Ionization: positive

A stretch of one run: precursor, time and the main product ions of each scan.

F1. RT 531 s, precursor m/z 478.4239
m/e | INTENSITY
137.0605 | 100
138.0635 | 14
417.3753 | 49
418.3789 | 16

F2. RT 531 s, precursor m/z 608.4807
m/e | INTENSITY
104.1072 | 36
184.0744 | 100
185.0774 | 9
590.4579 | 32
591.4618 | 13

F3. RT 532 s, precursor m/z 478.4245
m/e | INTENSITY
137.0604 | 100
138.0632 | 12
417.3753 | 43
418.3788 | 13

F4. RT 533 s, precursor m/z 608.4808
m/e | INTENSITY
104.1073 | 33
184.0743 | 100
185.0773 | 7
590.4581 | 30
591.4626 | 11

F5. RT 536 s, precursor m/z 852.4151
m/e | INTENSITY
184.0742 | 100
185.0780 | 7
255.1027 | 24
256.1063 | 4
295.1340 | 9
311.1661 | 30
312.1693 | 6
509.1989 | 59
510.2020 | 23
511.2058 | 5
565.2626 | 40
566.2650 | 18
629.2193 | 4
685.2843 | 6
723.2624 | 42
724.2661 | 26
725.2712 | 7
779.3264 | 20
780.3299 | 14
781.3349 | 4
791.3983 | 5
835.3880 | 6
836.3926 | 6
852.4148 | 83

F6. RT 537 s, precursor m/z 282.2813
m/e | INTENSITY
95.0857 | 1
282.2807 | 100

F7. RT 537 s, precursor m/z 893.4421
m/e | INTENSITY
98.9834 | 3
109.0996 | 3
155.0101 | 14
177.0544 | 2
184.0741 | 12
211.0365 | 20
229.0489 | 5
234.9787 | 15
282.2849 | 5
291.0039 | 35
309.0158 | 8
313.2769 | 3
314.2827 | 4
339.2948 | 7
341.3082 | 7
342.3102 | 5
367.3227 | 7
477.3021 | 3
509.1978 | 9
510.1993 | 2
536.5053 | 2
537.5112 | 3
554.5218 | 24
555.5219 | 4
557.2643 | 21
565.2618 | 2
572.5297 | 38
573.5298 | 16
613.2945 | 3
631.3081 | 3
636.5961 | 15
723.2604 | 5
835.4708 | 3
837.6473 | 2
879.5553 | 14
893.4420 | 100

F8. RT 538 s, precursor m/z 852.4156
m/e | INTENSITY
184.0741 | 100
185.0775 | 7
255.1033 | 21
295.1344 | 8
311.1659 | 27
312.1663 | 5
509.1991 | 53
510.2027 | 21
511.2054 | 5
565.2617 | 33
566.2658 | 16
575.5073 | 6
685.2822 | 5
723.2632 | 41
724.2664 | 22
725.2705 | 6
779.3264 | 18
780.3296 | 11
781.3322 | 4
835.3898 | 5
852.4148 | 71

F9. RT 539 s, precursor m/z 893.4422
m/e | INTENSITY
155.0112 | 11
184.0746 | 17
197.0848 | 3
211.0381 | 18
229.0527 | 4
234.9781 | 22
291.0045 | 27
309.0170 | 9
313.2738 | 10
314.2775 | 9
339.2905 | 10
341.3070 | 18
342.3080 | 6
367.3222 | 3
437.3652 | 6
459.2945 | 3
477.2998 | 5
509.2048 | 4
510.2116 | 3
554.5175 | 32
555.5186 | 3
557.2646 | 27
565.2606 | 4
572.5275 | 49
573.5319 | 19
575.2954 | 3
615.2526 | 2
636.5988 | 21
637.6056 | 3
723.2615 | 6
779.3300 | 4
835.4660 | 3
836.4828 | 3
876.6118 | 3
879.5590 | 19
893.4413 | 100

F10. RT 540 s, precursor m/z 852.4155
m/e | INTENSITY
184.0742 | 100
185.0767 | 7
255.1028 | 20
295.1343 | 6
311.1655 | 25
312.1688 | 5
509.1988 | 49
510.2025 | 19
511.2061 | 4
565.2628 | 31
566.2647 | 15
575.5068 | 14
576.5092 | 7
685.2826 | 4
723.2633 | 37
724.2665 | 18
725.2704 | 5
779.3263 | 18
780.3286 | 9
835.3900 | 5
852.4161 | 68

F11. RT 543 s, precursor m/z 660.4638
m/e | INTENSITY
137.0599 | 7
145.0277 | 4
155.0115 | 5
177.0557 | 21
184.0742 | 9
198.0533 | 100
199.0574 | 7
216.0638 | 79
217.0682 | 5
218.1515 | 20
366.2695 | 6
445.4075 | 10
521.4586 | 7
523.4908 | 5
660.4656 | 4

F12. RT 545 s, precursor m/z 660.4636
m/e | INTENSITY
137.0588 | 6
149.1337 | 4
155.0110 | 5
173.0218 | 5
177.0558 | 42
184.0745 | 8
198.0536 | 100
199.0570 | 7
210.0528 | 4
216.0645 | 93
217.0705 | 6
218.1502 | 18
366.2690 | 8
445.4069 | 10
446.4060 | 4
521.4572 | 18
522.4616 | 6
523.4520 | 5
566.5532 | 4
586.4909 | 5
660.4662 | 7

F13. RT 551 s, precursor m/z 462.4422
m/e | INTENSITY
95.0604 | 37
96.0636 | 3
112.0877 | 29
113.0895 | 2
137.0602 | 28
138.0644 | 3
417.3762 | 7
418.3771 | 3
444.4336 | 4
462.4451 | 100

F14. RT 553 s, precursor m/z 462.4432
m/e | INTENSITY
95.0603 | 38
96.0631 | 3
112.0875 | 28
137.0605 | 44
138.0640 | 6
417.3751 | 10
418.3784 | 4
444.4352 | 3
445.4385 | 2
462.4443 | 100

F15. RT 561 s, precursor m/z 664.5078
m/e | INTENSITY
523.4827 | 100
523.5390 | 6
523.5695 | 5
523.6192 | 5
524.4806 | 64
525.4820 | 21

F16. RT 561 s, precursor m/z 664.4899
m/e | INTENSITY
523.4831 | 100
523.5389 | 6
523.5698 | 5
523.6188 | 6
524.4803 | 63
525.4816 | 21

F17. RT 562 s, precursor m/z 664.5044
m/e | INTENSITY
299.2593 | 4
523.4845 | 100
523.5390 | 7
523.5693 | 5
523.6184 | 9
524.4809 | 63
525.4816 | 23

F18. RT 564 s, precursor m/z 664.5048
m/e | INTENSITY
523.4847 | 100
523.5390 | 7
523.5693 | 5
523.6184 | 9
524.4806 | 62
525.4823 | 24

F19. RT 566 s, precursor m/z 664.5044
m/e | INTENSITY
523.4839 | 100
523.5389 | 6
523.5694 | 5
523.6184 | 8
524.4806 | 63
525.4816 | 22

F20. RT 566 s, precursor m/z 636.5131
m/e | INTENSITY
104.1072 | 36
184.0744 | 100
185.0775 | 7
618.4900 | 34
619.4935 | 15

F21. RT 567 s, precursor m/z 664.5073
m/e | INTENSITY
523.4796 | 100
523.5390 | 5
523.5697 | 5
523.6196 | 4
524.4805 | 64
525.4821 | 20

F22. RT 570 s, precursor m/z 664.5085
m/e | INTENSITY
523.4783 | 100
523.5393 | 5
524.4801 | 66
525.4819 | 18

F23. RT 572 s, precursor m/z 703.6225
m/e | INTENSITY
86.0961 | 13
125.0002 | 23
184.0705 | 97
184.0832 | 100
184.0984 | 93
184.1126 | 72
184.1301 | 40
184.1608 | 69
184.1756 | 64
184.1937 | 16
185.0774 | 86
186.0783 | 16
561.4910 | 29
562.4947 | 26
563.4976 | 6
685.5684 | 8
686.5711 | 5

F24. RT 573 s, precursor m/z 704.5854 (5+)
m/e | INTENSITY
86.0963 | 11
125.0002 | 21
184.0709 | 97
184.0815 | 100
184.0965 | 87
184.1120 | 52
184.1306 | 27
184.1597 | 72
184.1767 | 21
184.2561 | 5
184.4258 | 4
185.0775 | 83
186.0784 | 17
562.4943 | 10
563.4971 | 5
685.5689 | 5
704.5821 | 18
706.5423 | 5

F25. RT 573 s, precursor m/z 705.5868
m/e | INTENSITY
125.0004 | 5
184.0754 | 100
184.1125 | 7
184.1293 | 6
185.0774 | 49
186.0784 | 11
705.5871 | 4

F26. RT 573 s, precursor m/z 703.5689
m/e | INTENSITY
86.0962 | 14
125.0001 | 23
184.0705 | 97
184.0832 | 100
184.0984 | 94
184.1125 | 69
184.1302 | 39
184.1606 | 71
184.1754 | 62
184.1934 | 15
185.0775 | 87
186.0783 | 16
561.4909 | 32
562.4949 | 23
563.4978 | 5
685.5688 | 8
686.5726 | 4
703.5792 | 38

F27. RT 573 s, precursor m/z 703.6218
m/e | INTENSITY
86.0962 | 13
125.0002 | 22
184.0705 | 97
184.0832 | 100
184.0984 | 93
184.1124 | 69
184.1302 | 39
184.1607 | 71
184.1755 | 61
184.1934 | 15
185.0774 | 85
186.0783 | 15
561.4913 | 23
562.4943 | 22
563.4983 | 5
685.5685 | 8
686.5718 | 4

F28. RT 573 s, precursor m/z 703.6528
m/e | INTENSITY
86.0961 | 13
125.0002 | 21
184.0705 | 97
184.0833 | 100
184.0983 | 93
184.1123 | 67
184.1304 | 37
184.1604 | 72
184.1753 | 59
184.1933 | 14
185.0776 | 83
186.0784 | 15
561.4912 | 27
562.4945 | 20
563.4972 | 5
685.5687 | 8

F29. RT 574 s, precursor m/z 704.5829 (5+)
m/e | INTENSITY
86.0961 | 9
125.0004 | 18
184.0712 | 97
184.0815 | 100
184.0964 | 60
184.1118 | 44
184.1302 | 22
184.1592 | 66
184.2555 | 4
185.0774 | 77
186.0785 | 14
562.4948 | 8
563.4966 | 4
685.5689 | 4
704.5822 | 17
706.5419 | 5

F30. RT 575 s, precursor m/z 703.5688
m/e | INTENSITY
86.0963 | 10
125.0003 | 18
184.0708 | 97
184.0815 | 100
184.0965 | 90
184.1120 | 57
184.1307 | 29
184.1598 | 73
184.1751 | 40
185.0775 | 75
186.0783 | 13
561.4912 | 26
562.4947 | 19
563.4981 | 5
685.5686 | 7

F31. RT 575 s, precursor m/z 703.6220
m/e | INTENSITY
86.0961 | 10
125.0002 | 19
184.0709 | 97
184.0815 | 100
184.0965 | 89
184.1120 | 55
184.1307 | 28
184.1597 | 73
184.1767 | 26
185.0775 | 75
186.0786 | 13
561.4916 | 21
562.4946 | 18
563.4975 | 4
685.5681 | 6

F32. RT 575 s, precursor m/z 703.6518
m/e | INTENSITY
86.0961 | 11
125.0002 | 18
184.0709 | 97
184.0815 | 100
184.0965 | 88
184.1120 | 53
184.1307 | 26
184.1597 | 72
184.1768 | 22
185.0775 | 73
186.0786 | 12
561.4910 | 22
562.4946 | 19
563.4982 | 5
685.5690 | 6

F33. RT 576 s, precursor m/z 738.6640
m/e | INTENSITY
125.0004 | 4
184.0764 | 100
184.1123 | 10
184.1304 | 8
184.1594 | 13
185.0774 | 23
599.5079 | 5

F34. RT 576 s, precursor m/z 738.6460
m/e | INTENSITY
125.0003 | 5
184.0765 | 100
184.1123 | 10
184.1303 | 8
184.1592 | 14
185.0774 | 24
599.5065 | 5
738.6516 | 15

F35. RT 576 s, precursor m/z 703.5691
m/e | INTENSITY
86.0964 | 8
125.0002 | 11
184.0719 | 97
184.0816 | 100
184.0962 | 46
184.1130 | 26
184.1298 | 17
184.1587 | 54
185.0774 | 53
186.0784 | 8
561.4911 | 24
562.4945 | 19
563.4976 | 5
685.5690 | 4
703.5792 | 23

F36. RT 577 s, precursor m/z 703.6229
m/e | INTENSITY
86.0962 | 8
125.0002 | 13
184.0720 | 100
184.0816 | 100
184.0961 | 41
184.1128 | 23
184.1298 | 17
184.1586 | 48
184.2075 | 4
185.0775 | 52
186.0783 | 9
561.4909 | 21
562.4947 | 20
563.4980 | 4
685.5693 | 5

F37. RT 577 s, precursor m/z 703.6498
m/e | INTENSITY
86.0962 | 7
125.0002 | 12
184.0721 | 100
184.0817 | 99
184.0961 | 39
184.1127 | 22
184.1298 | 17
184.1585 | 43
184.1917 | 6
184.2074 | 4
185.0774 | 51
186.0783 | 8
561.4908 | 23
562.4951 | 19
563.4975 | 5
685.5679 | 4

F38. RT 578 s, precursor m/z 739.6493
m/e | INTENSITY
125.0003 | 5
184.0762 | 100
184.1124 | 10
184.1303 | 8
184.1594 | 13
185.0774 | 30
186.0785 | 5
599.5075 | 5
739.6554 | 10

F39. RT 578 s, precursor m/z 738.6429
m/e | INTENSITY
86.0962 | 6
125.0003 | 10
184.0720 | 100
184.0815 | 100
184.0962 | 41
184.1128 | 22
184.1297 | 17
184.1585 | 47
184.2074 | 4
185.0774 | 52
186.0783 | 8
599.5069 | 7
720.6415 | 6
738.6517 | 33

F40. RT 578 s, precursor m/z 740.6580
m/e | INTENSITY
184.0747 | 100
185.0774 | 29
186.0785 | 7
599.5075 | 5
